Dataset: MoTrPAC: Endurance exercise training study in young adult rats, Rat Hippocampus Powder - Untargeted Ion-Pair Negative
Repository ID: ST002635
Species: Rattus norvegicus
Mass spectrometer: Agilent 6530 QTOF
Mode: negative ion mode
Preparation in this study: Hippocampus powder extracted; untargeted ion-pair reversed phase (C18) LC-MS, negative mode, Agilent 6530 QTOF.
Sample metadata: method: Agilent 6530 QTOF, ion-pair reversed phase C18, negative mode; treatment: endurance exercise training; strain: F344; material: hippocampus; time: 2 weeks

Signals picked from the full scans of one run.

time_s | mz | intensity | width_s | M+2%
873 | 1192.027 | 1.9e3 | 16 | -
873 | 994.002 | 1.8e3 | 19 | -
873 | 1190.023 | 1.7e3 | 17 | -
873 | 1112.017 | 1.4e3 | 10 | -
873 | 495.315 | 1.3e3 | 14 | -
874 | 309.167 | 3.5e3 | 4 | -
874 | 315.191 | 2.2e3 | 5 | -
874 | 1140.022 | 2.1e3 | 20 | -
874 | 886.021 | 2.0e3 | 9 | -
874 | 991.999 | 1.8e3 | 12 | -
874 | 387.019 | 1.7e3 | 11 | -
874 | 471.992 | 1.6e3 | 28 | -
874 | 1068.008 | 1.6e3 | 5 | -
874 | 990.029 | 1.4e3 | 12 | -
874 | 1026.004 | 1.4e3 | 11 | -
874 | 1145.010 | 1.2e3 | 7 | -
874 | 1137.005 | 1.2e3 | 8 | -
874 | 1097.008 | 1.1e3 | 11 | -
875 | 990.975 | 3.0e3 | 10 | -
875 | 1162.033 | 1.7e3 | 14 | -
875 | 553.996 | 1.5e3 | 20 | -
875 | 1054.035 | 1.4e3 | 13 | -
875 | 1102.016 | 1.3e3 | 7 | -
875 | 389.992 | 1.3e3 | 16 | -
875 | 1155.003 | 1.2e3 | 6 | -
875 | 551.316 | 1.2e3 | 14 | -
876 | 572.298 | 4.9e3 | 27 | -
876 | 905.995 | 4.7e3 | 11 | -
876 | 815.265 | 3.5e3 | 7 | -
876 | 1075.958 | 3.3e3 | 7 | -
876 | 494.286 | 3.0e3 | 25 | -
876 | 1160.021 | 2.2e3 | 29 | -
876 | 982.001 | 1.9e3 | 14 | -
876 | 1072.995 | 1.4e3 | 10 | -
876 | 767.435 | 1.4e3 | 7 | -
877 | 645.314 | 4.1e3 | 10 | -
877 | 227.198 | 3.0e3 | 6 | -
877 | 498.292 | 1.7e3 | 15 | -
877 | 1170.027 | 1.4e3 | 18 | -
877 | 1155.168 | 1.4e3 | 7 | -
877 | 984.989 | 1.4e3 | 15 | -
877 | 565.327 | 1.4e3 | 11 | -
877 | 1070.026 | 1.4e3 | 12 | -
877 | 467.284 | 1.4e3 | 8 | -
877 | 1154.035 | 1.3e3 | 14 | -
877 | 1068.024 | 1.3e3 | 11 | -
877 | 974.006 | 1.1e3 | 10 | -
878 | 496.301 | 3.7e3 | 20 | -
878 | 824.547 | 2.0e3 | 8 | -
878 | 1134.029 | 1.5e3 | 14 | -
878 | 1196.045 | 1.4e3 | 15 | -
878 | 1125.048 | 1.2e3 | 11 | -
879 | 397.143 | 4.4e3 | 8 | -
879 | 931.462 | 4.0e3 | 9 | -
879 | 297.153 | 3.8e3 | 9 | -
879 | 494.320 | 2.9e3 | 26 | -
879 | 484.275 | 2.8e3 | 8 | -
879 | 985.233 | 2.0e3 | 6 | -
879 | 374.160 | 1.5e3 | 7 | -
879 | 468.281 | 1.4e3 | 7 | -
879 | 1124.404 | 1.4e3 | 7 | -
879 | 1164.038 | 1.4e3 | 10 | -
879 | 554.453 | 1.4e3 | 6 | -
879 | 1094.028 | 1.2e3 | 10 | -
879 | 746.462 | 1.1e3 | 5 | -
880 | 397.149 | 4.8e3 | 6 | -
880 | 645.327 | 4.5e3 | 5 | 35
880 | 623.345 | 4.1e3 | 8 | -
880 | 990.994 | 3.1e3 | 8 | -
880 | 475.175 | 2.9e3 | 5 | -
880 | 730.303 | 2.9e3 | 5 | -
880 | 353.200 | 2.8e3 | 5 | -
880 | 810.600 | 2.6e3 | 9 | -
880 | 902.425 | 2.2e3 | 8 | -
880 | 478.149 | 2.1e3 | 6 | -
880 | 567.105 | 1.9e3 | 7 | -
880 | 314.167 | 1.8e3 | 9 | -
880 | 586.327 | 1.6e3 | 9 | -
880 | 558.289 | 1.6e3 | 15 | -
880 | 1155.195 | 1.5e3 | 6 | -
880 | 551.327 | 1.4e3 | 9 | -
880 | 512.305 | 1.4e3 | 9 | -
880 | 787.612 | 1.1e3 | 9 | -
882 | 736.057 | 4.9e3 | 8 | -
882 | 734.411 | 4.2e3 | 5 | -
882 | 1075.984 | 2.4e3 | 7 | -
882 | 880.443 | 1.8e3 | 8 | -
882 | 632.281 | 1.6e3 | 7 | -
882 | 727.642 | 1.5e3 | 7 | -
882 | 924.406 | 1.4e3 | 7 | -
882 | 472.001 | 1.4e3 | 10 | -
882 | 143.991 | 1.4e3 | 8 | -
882 | 1142.043 | 1.2e3 | 5 | -
882 | 1148.045 | 1.2e3 | 9 | -
882 | 1192.044 | 1.1e3 | 7 | -
883 | 983.996 | 4.8e3 | 9 | -
883 | 981.019 | 4.6e3 | 9 | -
883 | 640.252 | 4.1e3 | 7 | -
883 | 481.258 | 3.7e3 | 7 | -
883 | 494.296 | 3.5e3 | 30 | -
883 | 397.227 | 2.9e3 | 5 | -
883 | 1123.403 | 2.7e3 | 6 | -
883 | 557.282 | 2.4e3 | 5 | -
883 | 728.266 | 2.0e3 | 8 | -
883 | 637.277 | 1.7e3 | 7 | -
883 | 231.943 | 1.6e3 | 10 | -
883 | 1038.020 | 1.4e3 | 9 | -
883 | 390.311 | 1.4e3 | 9 | -
883 | 1128.037 | 1.2e3 | 7 | -
883 | 810.209 | 1.2e3 | 7 | -
883 | 1096.035 | 1.1e3 | 6 | -
884 | 441.253 | 2.6e3 | 4 | -
884 | 783.294 | 2.4e3 | 9 | -
884 | 552.329 | 2.3e3 | 9 | -
884 | 616.252 | 2.3e3 | 5 | -
884 | 489.365 | 2.0e3 | 15 | -
884 | 822.610 | 1.9e3 | 15 | -
884 | 485.278 | 1.7e3 | 10 | -
884 | 387.026 | 1.3e3 | 5 | -
884 | 528.474 | 1.3e3 | 5 | -
884 | 1166.047 | 1.2e3 | 9 | -
884 | 868.274 | 1.1e3 | 9 | -
885 | 1044.176 | 4.2e3 | 9 | -
885 | 496.311 | 3.7e3 | 7 | -
885 | 1129.153 | 3.6e3 | 9 | -
885 | 786.268 | 3.3e3 | 9 | -
885 | 507.274 | 3.1e3 | 4 | -
885 | 730.621 | 3.0e3 | 9 | 28
885 | 493.337 | 2.6e3 | 7 | -
885 | 570.329 | 2.5e3 | 7 | -
885 | 1188.562 | 2.4e3 | 5 | -
885 | 667.623 | 1.5e3 | 10 | -
885 | 871.245 | 1.4e3 | 9 | -
885 | 491.320 | 1.3e3 | 9 | -
885 | 526.317 | 1.3e3 | 6 | -
886 | 760.204 | 4.9e3 | 6 | -
886 | 590.250 | 4.1e3 | 7 | -
886 | 522.304 | 3.1e3 | 3 | -
886 | 845.184 | 2.7e3 | 5 | -
886 | 911.763 | 2.1e3 | 9 | -
886 | 1015.136 | 2.1e3 | 7 | -
886 | 1081.719 | 1.7e3 | 7 | -
886 | 401.898 | 1.2e3 | 9 | -
889 | 410.206 | 4.8e3 | 5 | -
889 | 730.566 | 3.3e3 | 12 | -
889 | 297.131 | 2.4e3 | 12 | -
889 | 616.207 | 2.3e3 | 4 | -
889 | 545.241 | 1.9e3 | 5 | -
889 | 495.260 | 1.5e3 | 7 | -
889 | 958.362 | 1.4e3 | 11 | -
890 | 389.280 | 4.5e3 | 8 | -
890 | 557.386 | 3.7e3 | 5 | -
890 | 714.244 | 3.4e3 | 13 | -
890 | 851.409 | 2.9e3 | 11 | -
890 | 651.327 | 2.8e3 | 8 | -
890 | 688.233 | 2.2e3 | 10 | -
890 | 492.129 | 2.1e3 | 10 | -
890 | 1049.484 | 2.0e3 | 5 | -
890 | 873.389 | 1.9e3 | 11 | -
890 | 893.452 | 1.9e3 | 10 | -
890 | 799.215 | 1.9e3 | 13 | -
890 | 1042.328 | 1.7e3 | 11 | -
890 | 491.289 | 1.6e3 | 11 | -
890 | 581.078 | 1.5e3 | 11 | -
890 | 1091.528 | 1.4e3 | 11 | -
890 | 823.552 | 1.2e3 | 12 | -
890 | 976.233 | 1.1e3 | 8 | -
891 | 59.010 | 4.7e3 | 12 | -
891 | 557.342 | 4.3e3 | 5 | -
891 | 658.369 | 4.0e3 | 5 | 22
891 | 489.154 | 2.1e3 | 10 | -
891 | 664.240 | 2.0e3 | 6 | -
891 | 1068.534 | 1.9e3 | 11 | -
891 | 497.280 | 1.7e3 | 12 | -
891 | 1152.502 | 1.7e3 | 11 | -
891 | 848.390 | 1.7e3 | 6 | -
891 | 1025.485 | 1.6e3 | 11 | -
891 | 688.267 | 1.6e3 | 5 | -
891 | 669.246 | 1.6e3 | 5 | -
891 | 586.285 | 1.3e3 | 12 | -
891 | 231.926 | 1.3e3 | 12 | -
891 | 667.212 | 1.2e3 | 10 | -
891 | 933.360 | 1.2e3 | 9 | -
891 | 743.339 | 1.2e3 | 5 | -
892 | 582.239 | 4.5e3 | 6 | -
892 | 552.290 | 3.8e3 | 10 | -
892 | 670.184 | 3.7e3 | 11 | -
892 | 507.235 | 3.6e3 | 6 | -
892 | 919.959 | 3.0e3 | 11 | -
892 | 755.156 | 2.8e3 | 11 | -
892 | 826.408 | 2.7e3 | 7 | -
892 | 928.019 | 1.9e3 | 4 | -
892 | 721.361 | 1.6e3 | 5 | -
892 | 1044.534 | 1.5e3 | 10 | -
892 | 1038.394 | 1.5e3 | 7 | -
892 | 393.142 | 1.4e3 | 7 | -
892 | 772.243 | 1.3e3 | 5 | -
892 | 854.439 | 1.3e3 | 4 | -
892 | 981.949 | 1.2e3 | 12 | -
892 | 1123.365 | 1.2e3 | 9 | -
893 | 691.248 | 2.6e3 | 12 | -
893 | 1004.932 | 2.3e3 | 11 | -
893 | 996.668 | 2.2e3 | 12 | -
893 | 1089.909 | 2.1e3 | 11 | -
893 | 822.550 | 1.8e3 | 12 | -
893 | 928.221 | 1.5e3 | 10 | -
893 | 367.189 | 1.3e3 | 6 | -
894 | 750.016 | 3.6e3 | 11 | -
894 | 555.264 | 3.5e3 | 5 | -
894 | 578.290 | 3.5e3 | 7 | -
894 | 953.423 | 2.5e3 | 11 | -
894 | 843.251 | 2.1e3 | 7 | -
894 | 673.307 | 2.1e3 | 8 | -
894 | 758.280 | 1.8e3 | 10 | -
894 | 1174.878 | 1.6e3 | 10 | -
894 | 412.131 | 1.5e3 | 7 | -
895 | 872.387 | 3.9e3 | 10 | -
895 | 834.988 | 3.8e3 | 10 | -
895 | 570.245 | 2.9e3 | 9 | -
895 | 892.449 | 2.6e3 | 11 | -
895 | 957.358 | 2.2e3 | 10 | -
895 | 994.278 | 2.1e3 | 7 | -
895 | 607.239 | 2.0e3 | 10 | -
895 | 977.422 | 1.6e3 | 12 | -
895 | 1127.299 | 1.6e3 | 10 | -
895 | 435.179 | 1.4e3 | 6 | -
895 | 558.256 | 1.4e3 | 10 | -
895 | 1013.189 | 1.3e3 | 9 | -
895 | 592.348 | 1.2e3 | 11 | -
895 | 467.274 | 1.2e3 | 9 | -
895 | 969.156 | 1.2e3 | 12 | -
895 | 506.312 | 1.1e3 | 6 | -
896 | 864.124 | 3.9e3 | 12 | -
896 | 949.095 | 2.8e3 | 12 | -
896 | 695.187 | 2.7e3 | 12 | -
896 | 1034.065 | 2.4e3 | 15 | -
896 | 303.211 | 1.9e3 | 6 | -
896 | 708.297 | 1.8e3 | 12 | -
896 | 1071.464 | 1.6e3 | 11 | -
896 | 1119.036 | 1.6e3 | 7 | -
896 | 1050.489 | 1.4e3 | 8 | -
896 | 1156.435 | 1.3e3 | 7 | -
898 | 1067.531 | 3.3e3 | 11 | -
898 | 597.262 | 3.0e3 | 6 | -
898 | 470.227 | 2.7e3 | 12 | -
898 | 552.234 | 2.6e3 | 7 | -
898 | 884.189 | 2.0e3 | 12 | -
898 | 554.263 | 1.9e3 | 11 | -
898 | 711.271 | 1.7e3 | 12 | -
898 | 386.997 | 1.6e3 | 6 | -
898 | 671.187 | 1.2e3 | 11 | -
898 | 528.433 | 1.1e3 | 10 | -
899 | 983.922 | 4.2e3 | 12 | -
899 | 775.218 | 4.1e3 | 11 | -
899 | 687.274 | 4.0e3 | 5 | -
899 | 604.308 | 2.6e3 | 5 | -
899 | 570.287 | 2.2e3 | 18 | -
899 | 1043.532 | 1.9e3 | 10 | -
899 | 925.097 | 1.7e3 | 11 | -
899 | 1010.066 | 1.7e3 | 5 | -
899 | 1180.008 | 1.6e3 | 11 | -
899 | 1148.567 | 1.5e3 | 10 | -
899 | 946.164 | 1.4e3 | 9 | -
899 | 715.249 | 1.2e3 | 11 | -
902 | 591.292 | 2.9e3 | 5 | -
902 | 764.224 | 2.8e3 | 5 | -
902 | 472.003 | 1.7e3 | 5 | -
902 | 629.243 | 1.4e3 | 5 | -
902 | 542.305 | 1.1e3 | 5 | -
903 | 581.322 | 4.2e3 | 5 | -
903 | 679.247 | 3.4e3 | 5 | -
903 | 421.205 | 2.3e3 | 5 | -
903 | 849.202 | 1.9e3 | 5 | -
903 | 810.599 | 1.8e3 | 5 | -
903 | 316.920 | 1.7e3 | 5 | -
903 | 362.237 | 1.6e3 | 5 | -
903 | 1019.156 | 1.6e3 | 5 | -
903 | 579.350 | 1.4e3 | 5 | -
903 | 1188.977 | 1.3e3 | 5 | -
903 | 934.181 | 1.1e3 | 5 | -
904 | 983.995 | 4.9e3 | 5 | -
904 | 741.809 | 3.4e3 | 5 | -
904 | 679.110 | 3.3e3 | 5 | -
904 | 337.206 | 3.3e3 | 4 | -
904 | 594.133 | 3.1e3 | 5 | -
904 | 764.089 | 2.7e3 | 5 | -
904 | 911.763 | 2.7e3 | 5 | -
904 | 767.261 | 2.3e3 | 4 | -
904 | 849.064 | 2.1e3 | 5 | -
904 | 570.331 | 1.9e3 | 5 | -
904 | 1103.998 | 1.9e3 | 5 | -
904 | 1019.020 | 1.8e3 | 5 | -
904 | 727.375 | 1.4e3 | 5 | -
904 | 599.317 | 1.4e3 | 6 | -
904 | 657.277 | 1.1e3 | 7 | -
905 | 981.020 | 4.5e3 | 5 | -
905 | 682.284 | 4.1e3 | 6 | -
905 | 509.156 | 3.7e3 | 5 | -
905 | 826.786 | 3.1e3 | 5 | -
905 | 656.832 | 2.8e3 | 5 | -
905 | 327.196 | 2.8e3 | 5 | -
905 | 730.620 | 2.8e3 | 5 | -
905 | 1081.719 | 2.8e3 | 16 | -
905 | 1166.697 | 2.7e3 | 5 | -
905 | 389.309 | 2.5e3 | 5 | -
905 | 297.153 | 2.3e3 | 5 | -
905 | 493.338 | 1.9e3 | 5 | -
905 | 934.043 | 1.8e3 | 5 | -
905 | 787.612 | 1.7e3 | 5 | -
905 | 497.314 | 1.5e3 | 5 | -
905 | 568.311 | 1.3e3 | 12 | -
905 | 727.644 | 1.3e3 | 5 | -
905 | 679.305 | 1.3e3 | 5 | -
906 | 495.298 | 1.4e3 | 28 | -
908 | 628.317 | 1.4e3 | 9 | -
910 | 644.304 | 1.2e3 | 6 | -
911 | 424.178 | 3.2e3 | 4 | -
911 | 486.877 | 2.1e3 | 6 | -
911 | 602.348 | 2.0e3 | 8 | -
911 | 523.288 | 1.8e3 | 3 | -
911 | 369.220 | 1.4e3 | 8 | -
911 | 668.628 | 1.2e3 | 22 | -
911 | 508.223 | 1.2e3 | 5 | -
911 | 606.331 | 1.1e3 | 7 | -
912 | 996.742 | 3.5e3 | 7 | -
912 | 911.764 | 3.2e3 | 7 | -
912 | 496.313 | 3.1e3 | 7 | -
912 | 570.329 | 1.8e3 | 16 | -
912 | 741.399 | 1.8e3 | 6 | -
912 | 646.365 | 1.7e3 | 5 | -
912 | 740.434 | 1.2e3 | 8 | -
913 | 526.297 | 3.2e3 | 8 | -
913 | 826.786 | 3.1e3 | 7 | -
913 | 432.215 | 2.8e3 | 5 | -
913 | 924.370 | 2.8e3 | 6 | -
913 | 648.249 | 2.4e3 | 7 | -
913 | 1166.694 | 2.4e3 | 7 | -
913 | 425.258 | 2.3e3 | 6 | -
913 | 667.625 | 1.8e3 | 23 | -
913 | 494.331 | 1.7e3 | 21 | -
913 | 743.410 | 1.7e3 | 7 | -
913 | 737.399 | 1.6e3 | 5 | -
913 | 822.611 | 1.5e3 | 16 | -
913 | 779.408 | 1.4e3 | 9 | -
913 | 638.984 | 1.3e3 | 5 | -
913 | 718.410 | 1.3e3 | 7 | -
913 | 495.305 | 1.2e3 | 6 | -
914 | 563.272 | 4.0e3 | 8 | -
914 | 716.256 | 3.0e3 | 6 | -
914 | 568.327 | 2.8e3 | 8 | -
914 | 527.337 | 2.7e3 | 7 | -
914 | 469.285 | 2.4e3 | 6 | -
914 | 543.326 | 2.2e3 | 6 | -
914 | 458.349 | 1.6e3 | 6 | -
914 | 801.234 | 1.6e3 | 7 | -
914 | 886.211 | 1.5e3 | 7 | -
914 | 733.228 | 1.4e3 | 5 | -
914 | 903.179 | 1.3e3 | 5 | -
914 | 999.640 | 1.2e3 | 4 | -
914 | 818.203 | 1.2e3 | 4 | -
914 | 971.191 | 1.2e3 | 5 | -
915 | 479.297 | 4.7e3 | 7 | -
915 | 1008.224 | 3.8e3 | 6 | -
915 | 673.369 | 3.7e3 | 7 | -
915 | 1093.201 | 3.7e3 | 6 | -
915 | 1178.180 | 2.9e3 | 5 | -
915 | 1104.683 | 2.7e3 | 5 | -
915 | 384.180 | 2.6e3 | 7 | -
915 | 1189.660 | 2.1e3 | 4 | -
915 | 750.318 | 1.8e3 | 7 | -
915 | 461.320 | 1.6e3 | 5 | -
915 | 513.310 | 1.5e3 | 6 | -
915 | 580.119 | 1.3e3 | 6 | -
916 | 687.384 | 4.4e3 | 7 | -
916 | 528.474 | 2.7e3 | 12 | -
916 | 707.211 | 2.1e3 | 6 | -
916 | 1026.319 | 1.6e3 | 7 | -
916 | 526.457 | 1.5e3 | 11 | -
916 | 772.361 | 1.5e3 | 6 | -
916 | 723.384 | 1.3e3 | 11 | -
917 | 1004.336 | 4.3e3 | 8 | 20
917 | 537.256 | 4.1e3 | 8 | -
917 | 143.992 | 2.7e3 | 12 | -
917 | 633.353 | 2.6e3 | 8 | -
917 | 613.289 | 2.6e3 | 7 | -
917 | 1075.692 | 2.4e3 | 6 | -
917 | 670.393 | 2.4e3 | 9 | -
917 | 534.283 | 2.2e3 | 7 | -
917 | 622.233 | 2.2e3 | 8 | -
917 | 803.330 | 1.7e3 | 10 | -
917 | 1019.650 | 1.6e3 | 5 | -
917 | 652.384 | 1.4e3 | 7 | -
917 | 727.644 | 1.3e3 | 28 | -
917 | 1165.650 | 1.2e3 | 13 | -
918 | 947.610 | 4.3e3 | 6 | 18
918 | 794.533 | 3.4e3 | 5 | -
918 | 684.409 | 2.9e3 | 8 | -
918 | 950.386 | 2.2e3 | 8 | -
918 | 809.280 | 2.2e3 | 10 | -
918 | 1023.642 | 2.0e3 | 6 | -
